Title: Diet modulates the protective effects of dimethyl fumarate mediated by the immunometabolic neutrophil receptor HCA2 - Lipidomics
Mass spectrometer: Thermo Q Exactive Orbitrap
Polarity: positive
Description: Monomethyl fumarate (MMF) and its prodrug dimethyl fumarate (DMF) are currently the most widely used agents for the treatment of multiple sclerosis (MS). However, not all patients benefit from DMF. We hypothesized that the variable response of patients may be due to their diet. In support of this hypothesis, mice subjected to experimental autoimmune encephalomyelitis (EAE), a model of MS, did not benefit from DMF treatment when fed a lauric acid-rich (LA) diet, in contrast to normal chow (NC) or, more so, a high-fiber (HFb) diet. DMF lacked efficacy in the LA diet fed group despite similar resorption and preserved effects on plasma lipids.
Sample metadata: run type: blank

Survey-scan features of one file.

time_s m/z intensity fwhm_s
2047 1038.753 2.1e4 12
2049 651.667 2.4e4 21
2049 638.559 2.1e4 31
2050 880.828 3.0e4 173
2050 1116.771 2.8e4 38
2050 979.804 2.2e4 22
2050 659.875 2.1e4 20
2052 494.483 9.9e4 841
2052 496.907 2.4e4 19
2054 911.811 2.5e4 24
2054 935.863 2.4e4 25
2054 510.477 2.3e4 121
2054 833.869 2.1e4 13
2055 567.552 2.7e4 64
2055 954.835 2.4e4 60
2055 645.859 2.1e4 16
2055 760.905 2.1e4 38
2055 635.640 2.1e4 7
2055 1063.777 2.1e4 20
2057 867.876 2.7e4 110
2057 881.834 2.2e4 16
2057 424.363 2.2e4 9
2057 540.447 2.2e4 42
2058 870.855 2.6e4 75
2058 952.812 2.3e4 17
2059 1195.766 2.6e4 23
2059 1521.971 2.1e4 12
2059 1193.784 2.1e4 12
2059 525.470 2.1e4 97
2060 966.782 3.1e4 490
2062 682.886 2.3e4 25
2062 829.082 2.2e4 13
2062 579.578 2.2e4 74
2062 1071.833 2.2e4 23
2063 1038.751 2.7e4 15
2063 1003.844 2.5e4 17
2063 1052.765 2.4e4 13
2063 559.884 2.3e4 31
2063 677.662 2.3e4 45
2064 878.816 2.5e4 20
2064 954.754 2.2e4 15
2064 882.761 2.1e4 54
2066 699.831 3.1e4 85
2066 591.887 2.9e4 61
2066 513.842 2.9e4 87
2066 859.816 2.2e4 29
2066 828.892 2.1e4 19
2067 746.765 3.2e4 150
2067 301.141 2.5e4 24
2067 825.694 2.2e4 33
2067 827.709 2.1e4 38
2067 694.715 2.1e4 27
2067 1016.802 2.1e4 12
2068 447.345 3.5e4 876
2068 951.041 2.7e4 147
2068 1130.787 2.4e4 21
2068 1184.759 2.2e4 23
2070 508.866 2.4e4 27
2070 884.825 2.3e4 27
2071 1321.985 2.1e4 15
2073 563.558 3.1e4 608
2074 600.468 2.2e4 29
2074 713.883 2.1e4 17
2075 802.827 2.8e4 56
2075 310.235 2.2e4 112
2075 1101.032 2.2e4 7
2075 675.878 2.1e4 13
2077 907.832 2.7e4 53
2077 1034.769 2.4e4 27
2077 1131.768 2.1e4 10
2079 406.440 3.5e4 476
2079 1074.818 3.2e4 147
2080 815.873 2.5e4 62
2080 743.865 2.3e4 9
2080 858.839 2.2e4 53
2082 975.815 2.7e4 8
2082 1155.808 2.1e4 12
2082 833.870 2.1e4 17
2083 433.365 2.5e4 80
2083 981.778 2.4e4 10
2083 490.869 2.3e4 27
2083 888.929 2.2e4 52
2083 908.861 2.1e4 42
2083 504.885 2.1e4 31
2084 747.886 2.2e4 23
2086 1314.749 2.5e4 43
2087 587.915 8.4e4 211
2087 990.825 2.5e4 25
2087 692.918 2.3e4 57
2087 466.850 2.1e4 53
2087 727.898 2.1e4 16
2088 591.887 2.8e4 11
2088 523.864 2.6e4 15
2088 493.910 2.5e4 93
2088 571.822 2.5e4 57
2088 551.968 2.4e4 41
2088 1019.029 2.3e4 34
2088 713.882 2.1e4 6
2090 509.957 2.8e4 151
2090 1261.772 2.1e4 12
